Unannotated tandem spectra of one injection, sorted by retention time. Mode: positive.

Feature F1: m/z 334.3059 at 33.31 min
332.6818[11]; 332.2236[100]; 322.9150[10]; 321.3103[19]; 320.1698[12]; 318.1777[34]; 303.1331[24]; 302.1596[53]; 293.2058[15]; 290.1906[11]; 289.1525[11]; 287.1219[51]; 274.2180[11]; 265.1112[11]; 251.1158[12]; 134.0942[17]; 123.0699[11]; 121.0968[11]

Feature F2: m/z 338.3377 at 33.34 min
338.3417[100]; 322.3163[11]; 321.3136[40]; 304.3086[7]; 303.3032[30]; 282.2779[4]; 149.1339[4]; 135.1156[6]; 128.1063[7]; 123.1157[5]; 121.0971[8]; 114.0910[11]; 111.1102[12]; 109.0997[10]; 107.0871[6]; 100.0737[9]; 97.0933[11]; 95.0807[10]

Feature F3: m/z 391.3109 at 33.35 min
389.3075[100]; 389.1807[87]; 361.2799[26]; 313.3269[27]; 312.3203[62]; 149.0266[30]; 121.0247[30]

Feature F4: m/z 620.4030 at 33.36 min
618.4362[100]; 618.1628[11]; 617.9438[19]; 617.8168[18]; 617.4232[51]; 617.1990[11]; 613.3420[11]; 606.1835[13]; 564.4642[13]; 563.4671[28]; 552.4320[21]; 463.2582[10]; 422.2929[16]; 419.2430[9]; 336.2600[12]; 283.1331[10]; 282.8989[12]; 103.0687[10]

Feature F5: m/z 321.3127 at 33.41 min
319.2296[100]; 319.1314[36]; 305.1589[25]; 304.1111[25]; 293.2113[31]; 292.1826[25]; 277.1089[40]; 275.1583[49]; 274.1146[38]; 263.1396[25]; 263.0752[25]; 248.1158[29]; 232.2029[28]; 137.1249[28]; 135.1057[33]; 116.0481[42]; 98.9847[33]; 93.0435[38]

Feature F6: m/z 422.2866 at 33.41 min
420.3517[2]; 413.3183[3]; 412.3076[16]; 396.3015[3]; 395.2999[22]; 394.2977[100]; 393.2826[4]; 392.2823[13]; 390.2660[7]; 377.2937[6]; 376.2864[24]; 374.2735[4]; 360.3193[2]; 96.9777[4]

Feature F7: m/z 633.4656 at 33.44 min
633.4668[100]; 631.4686[2]; 631.1432[1]; 630.4906[1]; 598.3982[1]; 547.3685[1]; 507.3262[1]; 423.3028[2]; 422.2969[3]; 421.2238[1]; 394.3006[1]; 360.3199[1]; 294.9236[1]; 155.0659[1]; 142.0572[1]; 127.0336[1]; 111.0404[1]; 103.0709[1]

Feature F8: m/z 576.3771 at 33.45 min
576.3842[100]; 574.5010[5]; 574.4267[4]; 573.4343[4]; 573.1320[1]; 565.3362[1]; 547.3214[1]; 543.3583[1]; 542.3916[1]; 533.3318[1]; 498.3480[1]; 441.2963[2]; 422.2953[2]; 365.3355[2]; 361.3186[1]; 360.3111[3]; 301.1382[1]; 107.0784[1]

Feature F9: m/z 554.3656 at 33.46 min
554.3713[100]; 552.4124[15]; 551.8547[2]; 551.6124[3]; 551.3588[4]; 524.2793[1]; 523.2845[1]; 487.3810[1]; 479.3576[1]; 423.3322[1]; 405.3185[1]; 396.3309[1]; 393.2999[1]; 387.2837[1]; 361.3212[1]; 360.3185[3]; 299.2381[1]; 133.0815[1]

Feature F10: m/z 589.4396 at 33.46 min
589.4403[100]; 587.4575[2]; 586.4120[1]; 555.3638[1]; 554.8876[1]; 554.3725[3]; 545.3543[1]; 463.3002[1]; 455.3342[1]; 391.2104[1]; 377.1869[1]; 360.3349[1]; 337.1586[1]; 127.0312[1]; 111.0378[1]

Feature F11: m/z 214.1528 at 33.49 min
172.9446[44]; 158.0950[61]; 157.0904[59]; 156.9788[31]; 155.0637[49]; 153.9418[36]; 152.9540[41]; 144.0809[31]; 141.9902[32]; 141.0429[51]; 139.9338[39]; 131.0859[43]; 130.0558[50]; 129.0619[44]; 128.0633[50]; 115.0569[100]; 108.0584[43]; 104.0461[49]

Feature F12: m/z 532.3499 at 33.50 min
530.4338[90]; 529.8687[12]; 529.4319[100]; 525.2975[11]; 515.3530[11]; 511.3482[11]; 503.2658[16]; 501.3661[11]; 488.3395[10]; 471.2765[10]; 467.3505[14]; 466.3351[13]; 463.3872[12]; 455.3286[21]; 453.3411[18]; 435.4169[11]; 367.1456[14]; 95.0776[11]

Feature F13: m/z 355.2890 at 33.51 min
355.2878[100]; 353.2336[10]; 341.2393[5]; 338.3379[13]; 325.0853[3]; 324.1855[3]; 322.3116[4]; 321.3087[6]; 321.2114[3]; 297.0617[3]; 295.1096[4]; 288.9109[5]; 277.2040[3]; 235.9735[3]; 136.1271[3]; 111.1049[3]; 107.0951[3]; 102.1222[4]

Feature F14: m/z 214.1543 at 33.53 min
184.1225[42]; 170.9646[44]; 157.9576[40]; 154.9439[37]; 154.0645[47]; 144.0441[35]; 143.0673[100]; 142.0583[37]; 141.0809[39]; 137.0648[48]; 133.0152[48]; 128.0641[39]; 122.9309[42]; 118.0628[53]; 117.0602[44]; 103.0424[44]; 102.9108[43]; 96.0373[46]

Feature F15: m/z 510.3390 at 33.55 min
510.3451[100]; 508.3573[10]; 507.3763[8]; 499.3897[2]; 481.3434[1]; 480.3703[1]; 479.3049[1]; 478.3371[2]; 477.3336[1]; 451.3321[1]; 449.3534[1]; 443.3200[2]; 442.2957[4]; 441.3013[10]; 433.3503[2]; 431.3598[1]; 364.2427[1]; 301.1443[3]

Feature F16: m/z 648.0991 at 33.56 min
648.1056[100]; 646.4681[17]; 646.1453[6]; 645.9399[4]; 645.4502[14]; 644.9325[3]; 638.2042[3]; 629.0706[3]; 628.7615[3]; 628.4163[3]; 621.4194[3]; 605.3920[4]; 603.3912[3]; 507.3471[3]; 503.3196[3]; 488.3472[3]; 441.3010[4]; 103.0707[4]

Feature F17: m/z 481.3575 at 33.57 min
481.3615[100]; 479.3999[21]; 478.4320[1]; 465.3658[2]; 464.3808[1]; 463.3551[3]; 451.3371[2]; 450.3514[1]; 449.3357[2]; 441.3134[1]; 437.3126[1]; 427.3466[1]; 413.2729[1]; 405.3342[1]; 403.3033[1]; 401.2672[1]; 343.2550[2]; 102.1206[1]

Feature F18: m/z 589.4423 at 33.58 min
589.4419[100]; 587.4579[2]; 586.5342[1]; 586.4241[1]; 463.2970[1]; 385.1768[1]; 377.1952[1]; 127.0330[1]; 111.0370[1]

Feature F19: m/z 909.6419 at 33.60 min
897.3036[68]; 894.3705[85]; 891.2596[92]; 867.8683[68]; 866.2493[92]; 861.8386[88]; 845.5949[72]; 844.5416[87]; 843.7484[80]; 823.2418[100]; 803.2417[73]; 486.3443[73]; 485.3868[74]; 481.3482[84]; 467.3676[82]; 423.3034[85]; 375.2182[88]; 259.8120[74]

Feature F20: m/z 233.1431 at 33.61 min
225.0548[31]; 179.0213[39]; 163.0482[26]; 147.0925[39]; 145.0946[48]; 142.9712[60]; 137.0062[68]; 128.9761[42]; 127.0379[59]; 125.0479[20]; 124.0202[56]; 116.8744[56]; 109.0147[47]; 107.0478[100]; 105.0615[50]; 98.9760[51]; 91.0446[43]; 86.9557[51]

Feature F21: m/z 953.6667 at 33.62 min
953.6750[100]; 932.3049[39]; 925.6300[42]; 923.3379[50]; 888.6543[32]; 888.1840[45]; 865.3073[35]; 821.5759[49]; 758.0689[34]; 755.4431[34]; 678.8344[34]; 539.3682[41]; 538.3353[34]; 536.3925[56]; 501.3935[44]; 485.3608[50]; 410.2632[41]; 385.1783[40]

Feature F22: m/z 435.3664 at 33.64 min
435.3640[100]; 433.3463[14]; 423.2462[2]; 417.3875[1]; 405.3216[2]; 404.3300[7]; 403.3143[23]; 401.3238[1]; 378.3074[2]; 377.3011[2]; 363.2964[1]; 361.2628[1]; 360.3163[2]; 355.2485[2]; 321.1320[1]; 301.1269[2]; 294.2358[1]; 165.0886[2]

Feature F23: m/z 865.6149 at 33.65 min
865.6198[100]; 851.0813[29]; 850.7937[30]; 850.5289[22]; 843.2473[16]; 835.3975[15]; 828.5661[14]; 813.5042[15]; 767.4720[16]; 485.3252[15]; 457.3355[20]; 457.2648[18]; 452.3301[16]; 451.3481[15]; 441.2957[36]; 423.3311[19]; 419.3055[15]; 104.0739[15]

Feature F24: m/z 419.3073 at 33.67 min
419.3116[100]; 417.4819[1]; 417.3210[5]; 389.2844[1]; 386.2926[1]; 377.2991[1]; 376.2959[2]; 375.2917[2]; 361.2729[1]; 359.2544[1]; 343.2484[1]; 321.2646[1]; 307.1876[3]; 149.0277[2]

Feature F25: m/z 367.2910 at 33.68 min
367.2939[100]; 365.4511[1]; 365.3141[4]; 365.1569[8]; 357.4038[1]; 355.2545[4]; 350.2956[1]; 335.2263[1]; 332.2161[1]; 324.3367[1]; 321.1265[5]; 289.0750[1]; 274.2541[1]; 263.2285[2]; 189.1372[1]; 100.9863[1]; 98.9780[1]; 95.0841[1]

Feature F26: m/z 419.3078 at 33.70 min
419.3114[100]; 417.3213[9]; 387.2746[1]; 377.2772[1]; 376.2932[2]; 375.2830[1]; 365.2925[1]; 359.2863[1]; 355.2599[1]; 343.2634[2]; 339.2069[1]; 308.1791[1]; 307.1829[5]; 277.2157[1]; 149.0222[4]; 121.0233[2]; 107.0813[1]; 93.0266[1]

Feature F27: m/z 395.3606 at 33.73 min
395.3620[100]; 393.2846[14]; 289.2882[4]; 275.2719[3]; 159.1185[3]; 145.1008[9]; 133.0993[9]; 131.0837[8]; 130.0795[3]; 129.0689[3]; 126.0347[10]; 119.0831[11]; 117.0680[7]; 109.0982[7]; 107.0831[7]; 105.0661[19]; 95.0815[8]; 91.0468[7]

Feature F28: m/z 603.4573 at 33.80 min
603.4576[100]; 601.9222[1]; 601.4578[7]; 601.2000[1]; 601.0553[1]; 600.4507[1]; 537.4194[1]; 527.3781[1]; 491.2975[1]; 477.3152[1]; 469.3596[1]; 441.3058[1]; 394.2968[1]; 393.3051[1]; 375.2922[1]; 141.0526[1]; 125.0552[2]; 111.0398[1]

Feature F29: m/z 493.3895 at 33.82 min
491.4003[16]; 482.3625[12]; 481.3625[49]; 464.3554[15]; 463.3520[100]; 428.3489[4]; 423.3062[5]; 413.2632[8]; 288.9219[9]

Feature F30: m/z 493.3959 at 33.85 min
493.4005[100]; 491.4046[2]; 491.3234[2]; 482.3696[2]; 481.3638[9]; 477.3299[1]; 464.3493[5]; 463.3512[19]; 462.3417[1]; 423.3304[1]; 413.2609[1]; 288.9256[1]; 130.1537[2]; 102.1255[1]

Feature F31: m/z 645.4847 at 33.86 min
645.4907[100]; 643.4958[2]

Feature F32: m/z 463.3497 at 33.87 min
463.3510[100]; 461.3663[10]; 430.3683[3]; 429.3723[6]; 419.3208[2]; 412.3713[3]; 411.3639[9]; 406.3204[2]; 405.3196[4]; 394.3463[3]; 393.3352[3]; 388.3549[52]; 385.1778[2]; 355.2523[2]; 301.1446[4]; 109.0981[2]; 107.0825[2]; 105.0711[2]

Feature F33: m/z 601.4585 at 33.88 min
601.4642[100]; 599.5017[2]; 389.3496[1]; 388.3565[1]; 125.0563[1]

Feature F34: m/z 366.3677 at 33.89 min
366.3716[100]; 364.2988[1]; 321.1228[2]; 316.2074[1]; 286.3014[1]; 285.2971[3]; 284.2923[23]; 102.0884[3]

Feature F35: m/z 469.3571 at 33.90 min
467.3582[100]; 455.3466[15]; 443.3030[3]; 441.3092[4]; 439.3396[11]; 438.3381[24]; 437.3345[92]; 423.3462[5]; 410.3478[3]; 409.3447[9]; 408.3191[6]; 393.3083[13]; 392.3376[4]; 391.3158[4]; 390.3461[7]; 389.3524[34]; 388.3478[27]; 102.1258[19]

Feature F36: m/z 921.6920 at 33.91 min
921.7050[62]; 879.4526[60]; 877.5768[85]; 833.9277[64]; 656.6331[59]; 644.4067[52]; 641.4207[68]; 640.8736[55]; 537.4216[80]; 515.3896[83]; 511.3239[61]; 494.3688[60]; 443.3622[92]; 427.8046[59]; 373.0913[60]; 342.7066[70]; 319.1907[96]; 103.0708[100]

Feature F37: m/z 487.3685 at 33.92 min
485.3738[100]; 484.3449[5]; 474.3458[4]; 473.3423[10]; 470.3675[5]; 469.3692[15]; 456.3442[5]; 455.3359[17]; 453.3300[4]; 430.3251[7]; 429.3135[11]; 427.3087[7]; 415.1829[6]; 383.2972[5]; 379.1565[5]; 350.8931[5]; 282.9019[6]; 261.1500[5]

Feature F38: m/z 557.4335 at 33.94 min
557.4390[100]; 555.4393[1]

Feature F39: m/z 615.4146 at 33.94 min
615.4213[100]; 613.4545[5]; 613.1872[1]; 612.9105[1]; 612.6472[1]; 612.4058[2]; 612.1977[1]; 603.8573[1]; 573.3983[3]; 570.7308[1]; 549.4121[1]; 481.2666[1]; 455.3248[1]; 337.1803[1]; 265.1612[1]; 249.1342[1]

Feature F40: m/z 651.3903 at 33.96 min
651.3985[100]; 649.4819[17]; 649.0883[3]; 648.9196[2]; 648.4861[13]; 647.4667[1]; 635.4007[1]; 618.4454[1]; 617.4312[3]; 616.4248[8]; 615.4196[25]; 585.4178[1]; 583.3228[1]; 583.1134[1]; 441.3198[1]; 421.2672[1]; 283.2582[2]; 103.0754[1]

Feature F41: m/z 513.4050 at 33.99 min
513.4120[100]; 511.3912[1]

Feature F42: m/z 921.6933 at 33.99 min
918.3658[46]; 880.0201[45]; 857.5469[56]; 855.7297[51]; 855.5699[43]; 715.3660[55]; 655.3846[47]; 652.4169[56]; 651.3970[99]; 616.4164[100]; 615.4017[65]; 496.3269[45]; 477.3563[57]; 456.2625[42]; 448.7598[47]; 433.2174[61]; 385.1734[84]; 113.0908[42]

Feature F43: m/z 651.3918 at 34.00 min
651.4001[100]; 649.4813[14]; 649.1033[2]; 648.9130[2]; 648.7550[3]; 648.6442[3]; 648.4832[15]; 635.3945[1]; 620.9054[1]; 618.4201[1]; 617.4312[2]; 616.4252[8]; 615.4213[21]; 589.4138[1]; 583.2557[1]; 583.1340[2]; 385.1734[1]; 283.2496[2]

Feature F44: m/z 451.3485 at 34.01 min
451.3481[100]; 449.3523[25]; 419.3123[2]; 418.2293[1]; 407.3320[2]; 406.3282[2]; 404.2872[1]; 395.3339[2]; 393.2957[2]; 391.3100[2]; 386.1764[5]; 385.1797[34]; 133.0904[1]; 110.9859[1]; 109.1040[1]; 102.1195[1]; 100.9956[1]; 95.0790[1]

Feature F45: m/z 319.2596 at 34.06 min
317.1457[100]; 313.2362[40]; 310.7365[35]; 307.2122[28]; 305.2109[35]; 302.1794[29]; 292.1584[30]; 287.1706[41]; 286.2131[46]; 276.1557[46]; 159.9164[28]; 135.1229[34]; 117.0720[31]; 107.0744[69]; 105.0648[33]; 104.0526[33]; 95.0783[56]; 93.0586[28]

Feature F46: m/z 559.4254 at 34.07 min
559.4330[100]; 557.4452[29]; 557.0386[1]; 556.4434[1]; 547.3228[1]; 533.3470[1]; 519.3252[1]; 483.3372[1]; 482.3539[1]; 481.3624[1]; 463.3226[1]; 461.3424[1]; 387.2855[1]; 303.2219[1]; 288.9239[1]

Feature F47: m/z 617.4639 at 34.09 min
617.4637[100]; 615.4269[15]; 615.0711[2]; 614.5589[1]; 614.3817[1]; 573.3853[1]; 531.3416[1]; 492.3319[1]; 491.3279[1]; 487.3718[1]; 483.3593[1]; 481.2656[1]; 393.3069[1]; 155.0675[1]; 130.1576[1]; 125.0528[2]; 109.0959[1]; 103.0641[1]

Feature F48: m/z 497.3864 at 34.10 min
497.3931[100]; 495.3590[6]; 494.5828[1]; 494.4477[1]; 467.3459[1]; 465.3806[1]; 463.2575[2]; 439.2817[1]; 437.3418[1]; 429.2985[1]; 422.3538[2]; 421.3450[4]; 419.3288[1]; 385.1777[2]; 288.9149[1]; 285.1863[1]; 105.0626[1]; 102.1190[1]

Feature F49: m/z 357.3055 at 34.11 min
357.3036[100]; 355.2783[31]; 340.3166[3]; 336.1192[5]; 331.1156[28]; 317.1966[8]; 313.1258[17]; 303.1496[3]; 299.1864[5]; 296.1070[4]; 295.1059[6]; 282.1400[3]; 273.1408[4]; 259.1258[3]; 171.1083[3]; 133.0974[3]; 102.1286[3]; 92.9926[3]

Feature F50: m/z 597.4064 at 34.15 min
597.4112[100]; 595.7346[1]; 595.4055[4]; 594.5880[1]; 594.4718[1]; 451.3864[1]; 401.3065[1]; 387.1721[1]; 386.1769[2]; 385.1772[8]; 381.3456[1]

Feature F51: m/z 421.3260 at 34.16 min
421.3279[100]; 419.7910[1]; 419.3321[7]; 419.1270[1]; 418.8961[1]; 403.3648[1]; 394.2461[1]; 392.3381[1]; 391.3015[1]; 375.2125[1]; 363.1958[1]; 362.2705[1]; 349.2745[1]; 343.1472[1]; 334.2308[1]; 249.1174[1]; 133.0945[1]; 107.0773[1]

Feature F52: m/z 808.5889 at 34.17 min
808.5888[100]; 788.2106[3]; 777.4668[2]; 776.8076[2]; 765.5128[3]; 743.5274[2]; 742.5073[7]; 629.5330[2]; 498.2884[2]; 453.1660[2]; 413.2601[3]; 402.2972[2]; 401.1417[2]; 393.2857[2]; 386.1866[3]; 385.1840[10]; 382.3334[4]; 381.3295[9]

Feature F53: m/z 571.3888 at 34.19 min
571.3963[100]; 569.4493[2]; 568.4267[1]; 545.1370[1]; 527.1174[1]; 385.1720[1]

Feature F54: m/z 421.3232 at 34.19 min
421.3291[100]; 419.3247[7]; 407.2670[1]; 403.3835[1]; 402.3013[1]; 398.1938[1]; 391.3143[2]; 389.3535[1]; 375.2576[1]; 365.2888[1]; 364.2068[1]; 363.1871[2]; 327.2365[1]; 321.1539[1]; 297.1630[1]; 292.6802[1]; 213.2332[1]; 113.0461[1]

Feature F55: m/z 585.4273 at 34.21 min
585.4285[100]; 583.8762[1]; 583.4449[14]; 583.2542[5]; 583.0997[2]; 582.8875[3]; 582.5727[2]; 582.4186[1]; 570.4736[1]; 556.4208[2]; 526.2744[1]; 515.1287[4]; 511.3895[5]; 453.1573[3]; 421.3119[2]; 395.3605[3]; 386.1760[3]; 385.1738[14]

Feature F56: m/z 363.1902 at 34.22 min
361.2601[100]; 361.1305[36]; 346.1955[18]; 336.9329[16]; 316.2017[12]; 315.1223[12]; 303.1511[13]; 291.1938[14]; 288.1307[15]; 283.1862[18]; 275.1051[11]; 261.0427[12]; 206.9730[12]; 158.9579[15]; 151.1138[12]; 136.8243[11]; 96.0371[39]; 91.0417[12]

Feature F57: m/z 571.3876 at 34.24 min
571.3943[100]; 569.3264[2]; 539.4189[1]

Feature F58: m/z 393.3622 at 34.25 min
391.4408[28]; 391.3181[100]; 391.0632[11]; 382.2963[10]; 378.2787[10]; 377.2778[10]; 362.2993[12]; 360.2507[19]; 347.2032[9]; 332.1999[10]; 325.1449[9]; 286.9840[10]; 281.1744[26]; 249.9560[9]; 149.0409[24]; 109.1074[13]; 100.9818[9]; 100.0719[9]

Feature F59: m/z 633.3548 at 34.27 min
631.4691[100]; 631.1082[4]; 630.9205[5]; 630.5080[13]; 618.6007[5]; 605.3621[5]; 469.3468[6]; 451.3553[5]; 385.1707[6]; 288.9195[5]; 265.0197[8]; 135.1158[6]; 119.0800[5]; 116.9786[4]; 109.1022[5]; 103.0704[5]; 98.9688[12]; 95.0809[5]

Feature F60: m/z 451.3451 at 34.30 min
451.3512[100]; 449.3376[11]; 433.1887[1]; 426.3190[1]; 386.1790[3]; 385.1744[20]

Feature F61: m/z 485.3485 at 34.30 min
483.3820[26]; 473.3513[8]; 472.3764[10]; 471.3816[29]; 470.3687[13]; 469.3626[12]; 456.3615[3]; 455.3356[25]; 454.3444[11]; 453.3617[30]; 452.3547[45]; 451.3512[100]; 451.1950[7]; 433.1859[8]; 427.3293[6]; 426.3437[4]; 410.3452[5]; 409.3424[12]

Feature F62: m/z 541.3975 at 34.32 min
539.8762[22]; 539.4019[100]; 538.5106[26]; 531.3279[55]; 529.3142[13]; 522.4636[12]; 513.3621[15]; 511.3477[13]; 508.3436[13]; 471.3784[17]; 470.3682[26]; 469.3685[22]; 467.3622[22]; 465.3074[16]; 464.2760[17]; 385.1757[36]; 329.1750[25]; 295.1843[13]

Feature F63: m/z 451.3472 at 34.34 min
451.3510[100]; 449.3452[9]; 419.3080[1]; 386.1773[2]; 385.1746[10]; 307.2232[1]

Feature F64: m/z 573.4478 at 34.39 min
573.4442[100]; 571.4749[8]; 570.3793[1]; 563.1472[1]; 549.3436[7]; 547.3300[1]; 546.1421[1]; 545.1328[1]; 531.3353[4]; 513.3192[2]; 487.3285[1]; 448.3169[1]; 437.2403[1]; 385.1674[1]; 362.3348[1]; 321.1718[1]; 130.1631[1]

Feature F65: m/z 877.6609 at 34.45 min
877.6644[3]; 861.6140[3]; 856.7759[3]; 846.2944[3]; 835.5015[3]; 808.7799[9]; 706.4355[3]; 644.5554[3]; 527.3018[3]; 492.3737[6]; 470.3637[8]; 469.3663[23]; 453.3764[7]; 453.1685[4]; 452.3575[52]; 451.3527[100]; 449.3560[3]; 385.1713[11]

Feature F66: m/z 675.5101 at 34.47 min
675.5128[100]; 673.9261[2]; 673.7896[1]; 673.4988[9]; 673.1124[3]; 672.9277[1]; 672.8004[1]; 672.6304[2]; 672.4717[1]; 633.4276[2]; 611.3904[1]; 589.4094[1]; 505.3094[1]; 463.2901[1]; 453.1665[1]; 417.2897[1]; 386.1777[1]; 155.0694[2]

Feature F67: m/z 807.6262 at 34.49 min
807.6230[100]; 785.5342[1]; 692.1406[1]; 637.3807[1]; 627.3919[1]; 551.3990[2]; 526.3584[1]; 525.3753[1]; 470.3464[3]; 469.3476[7]; 457.2474[1]; 420.3192[1]; 393.3018[1]; 386.1810[1]; 385.1789[2]; 369.2673[1]; 329.1531[1]; 103.0743[1]

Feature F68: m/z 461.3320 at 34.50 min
461.3383[100]; 459.3791[5]; 451.1960[2]; 434.2018[2]; 433.2105[7]; 432.2321[7]; 431.2256[11]; 419.2167[3]; 418.2146[6]; 417.2119[13]; 399.2107[2]; 393.2845[2]; 393.2075[3]; 387.2725[2]; 385.1722[6]; 369.2704[4]; 363.1810[2]; 338.3401[3]

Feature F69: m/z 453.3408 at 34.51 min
451.3432[35]; 433.1997[2]; 419.3336[3]; 387.1748[8]; 386.1751[19]; 385.1767[100]

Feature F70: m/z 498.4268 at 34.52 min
496.3841[28]; 495.5675[7]; 495.3765[6]; 469.3456[6]; 465.3480[8]; 452.3640[5]; 451.2154[7]; 437.3087[5]; 434.3328[8]; 423.3382[11]; 422.3576[28]; 421.3481[100]; 420.3492[5]; 419.3283[10]; 385.1742[12]; 373.2646[6]; 109.1040[5]; 102.1230[13]

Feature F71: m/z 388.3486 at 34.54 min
388.3518[100]; 386.6896[1]; 386.1793[15]; 385.1793[1]; 373.2549[1]; 371.2086[1]; 359.2534[1]; 309.2242[1]; 149.0192[1]; 121.0256[1]

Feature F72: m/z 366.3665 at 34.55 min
366.3687[100]; 364.2926[5]; 350.3462[11]; 349.3443[49]; 332.3393[7]; 331.3351[19]; 321.1161[6]; 297.2000[3]; 296.2896[4]; 282.2795[5]; 268.2581[5]; 139.1465[3]; 135.1166[3]; 123.1133[4]; 111.1080[4]; 109.0940[9]; 97.0941[8]; 95.0789[6]

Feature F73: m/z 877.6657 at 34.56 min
865.3097[36]; 862.0465[42]; 821.6140[44]; 808.7622[100]; 744.3975[30]; 515.1473[32]; 514.3488[37]; 469.3412[45]; 461.3601[30]; 453.1599[35]; 438.3137[47]; 423.3223[26]; 386.1826[41]; 385.1763[64]; 344.9641[27]; 269.2195[29]; 252.8736[27]; 111.1091[40]

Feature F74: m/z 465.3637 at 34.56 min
465.3666[100]; 463.3578[16]; 462.3580[2]; 453.3607[2]; 452.3569[7]; 435.3336[2]; 434.3502[3]; 424.3549[1]; 423.3521[1]; 421.3381[3]; 407.3187[2]; 405.3049[2]; 389.3533[10]; 388.3529[37]; 386.1900[3]; 385.1843[3]; 102.1305[1]; 100.9982[2]

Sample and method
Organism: Streptomyces
Mass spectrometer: GCT
Setting: marine sponge-associated
Material: bacterial culture isolated from marine sponge
Data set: Streptomyces from around Sabang island
Keywords: Marine Bacteria, Streptomyces
